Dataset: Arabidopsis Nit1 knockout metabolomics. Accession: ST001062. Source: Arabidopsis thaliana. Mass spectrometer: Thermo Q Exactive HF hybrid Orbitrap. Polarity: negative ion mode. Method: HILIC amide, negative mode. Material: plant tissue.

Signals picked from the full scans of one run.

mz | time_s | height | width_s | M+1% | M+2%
102.948 | 1 | 2.7e6 | 3 | - | -
336.859 | 1 | 2.0e6 | 3 | - | -
172.867 | 1 | 2.9e5 | 9 | - | -
126.880 | 2 | 2.9e5 | 3 | - | -
189.931 | 2 | 2.5e5 | 4 | - | -
141.867 | 2 | 5.0e5 | 3 | - | -
170.870 | 2 | 4.3e5 | 10 | - | -
126.880 | 3 | 2.6e5 | 2 | - | -
112.985 | 4 | 4.1e5 | 2 | - | -
141.867 | 6 | 3.6e5 | 12 | - | -
119.946 | 6 | 2.4e5 | 4 | - | -
112.985 | 8 | 3.8e5 | 2 | - | -
128.034 | 8 | 2.2e6 | 7 | - | -
101.023 | 8 | 3.3e5 | 13 | - | -
116.927 | 9 | 4.2e5 | 8 | - | -
115.920 | 10 | 3.2e5 | 7 | - | -
144.922 | 10 | 3.5e5 | 2 | - | -
128.034 | 11 | 1.8e6 | 2 | - | -
115.920 | 14 | 4.2e5 | 5 | - | -
128.959 | 14 | 2.2e5 | 6 | - | -
92.927 | 14 | 2.1e5 | 8 | - | -
102.948 | 15 | 3.8e5 | 16 | - | -
128.034 | 15 | 2.3e6 | 14 | - | -
144.923 | 19 | 5.3e5 | 10 | - | -
133.013 | 22 | 2.5e5 | 17 | - | -
101.023 | 22 | 3.4e5 | 15 | - | -
92.927 | 23 | 2.4e5 | 9 | - | -
101.933 | 23 | 2.3e5 | 17 | - | -
119.946 | 25 | 5.2e5 | 21 | - | -
92.927 | 25 | 2.5e5 | 4 | - | -
144.922 | 27 | 7.9e5 | 7 | - | -
92.927 | 28 | 2.3e5 | 2 | - | -
101.933 | 29 | 3.2e5 | 5 | - | -
133.013 | 31 | 2.5e5 | 8 | - | -
92.927 | 31 | 2.2e5 | 2 | - | -
102.948 | 31 | 2.1e5 | 4 | - | -
128.034 | 31 | 2.4e6 | 5 | - | -
255.822 | 31 | 1.3e6 | 40 | - | -
257.819 | 31 | 1.3e6 | 41 | - | -
259.816 | 31 | 4.1e5 | 41 | - | -
144.922 | 32 | 1.1e6 | 6 | - | -
128.034 | 34 | 1.9e6 | 2 | - | -
101.023 | 37 | 2.9e5 | 3 | - | -
133.013 | 37 | 2.5e5 | 4 | - | -
99.925 | 37 | 2.5e5 | 25 | - | -
167.836 | 37 | 2.5e5 | 28 | - | -
101.933 | 37 | 4.2e5 | 10 | - | -
92.927 | 37 | 2.6e5 | 9 | - | -
91.003 | 39 | 1.6e6 | 3 | - | -
115.920 | 39 | 1.1e6 | 21 | - | -
101.023 | 39 | 3.0e5 | 4 | 6 | -
169.833 | 40 | 2.7e5 | 27 | - | -
128.034 | 40 | 2.2e6 | 12 | - | -
116.927 | 40 | 1.2e6 | 22 | - | -
146.965 | 40 | 1.1e6 | 41 | - | -
162.939 | 40 | 2.9e5 | 36 | - | -
133.013 | 40 | 2.6e5 | 5 | - | -
119.946 | 41 | 5.8e5 | 18 | - | -
128.959 | 41 | 2.1e5 | 28 | - | -
98.938 | 41 | 2.1e5 | 22 | - | -
118.923 | 42 | 2.2e5 | 6 | - | -
92.927 | 43 | 2.5e5 | 5 | - | -
144.922 | 43 | 1.2e6 | 13 | - | -
165.020 | 44 | 4.9e5 | 2 | - | -
237.017 | 44 | 3.3e5 | 2 | 11 | -
101.023 | 44 | 3.2e5 | 8 | - | -
144.964 | 44 | 2.2e5 | 2 | - | -
141.020 | 45 | 1.7e6 | 2 | 8 | -
132.867 | 45 | 3.8e5 | 3 | - | -
239.032 | 45 | 3.4e5 | 2 | 11 | -
118.004 | 45 | 1.4e6 | 2 | 6 | -
161.010 | 45 | 1.1e6 | 2 | 7 | -
101.933 | 45 | 4.1e5 | 3 | - | -
109.998 | 45 | 1.0e6 | 2 | - | -
222.042 | 45 | 2.2e5 | 2 | 22 | -
116.024 | 46 | 5.4e5 | 3 | 7 | -
144.019 | 46 | 3.9e5 | 3 | 6 | -
183.926 | 46 | 3.2e5 | 1 | - | -
108.985 | 47 | 5.6e5 | 2 | - | -
117.020 | 47 | 3.7e5 | 2 | - | -
198.905 | 47 | 3.2e6 | 2 | - | -
197.807 | 47 | 3.0e6 | 3 | 3 | 44
215.932 | 47 | 2.5e6 | 2 | - | -
195.810 | 47 | 2.3e6 | 3 | 3 | -
200.902 | 47 | 2.1e6 | 2 | - | -
217.929 | 47 | 1.7e6 | 2 | - | -
222.884 | 47 | 1.4e6 | 3 | - | -
98.930 | 47 | 1.0e6 | 2 | - | -
98.944 | 47 | 9.8e5 | 2 | - | -
100.952 | 47 | 9.7e5 | 2 | - | -
98.965 | 47 | 9.5e5 | 3 | - | -
98.951 | 47 | 7.5e5 | 2 | - | -
198.874 | 47 | 7.2e5 | 3 | - | -
98.945 | 47 | 6.7e5 | 2 | - | -
98.952 | 47 | 5.6e5 | 2 | - | -
153.868 | 47 | 4.8e5 | 5 | - | -
98.953 | 47 | 3.6e5 | 2 | - | -
155.865 | 47 | 3.5e5 | 5 | - | -
102.949 | 47 | 3.5e5 | 2 | - | -
201.802 | 47 | 3.3e5 | 3 | - | -
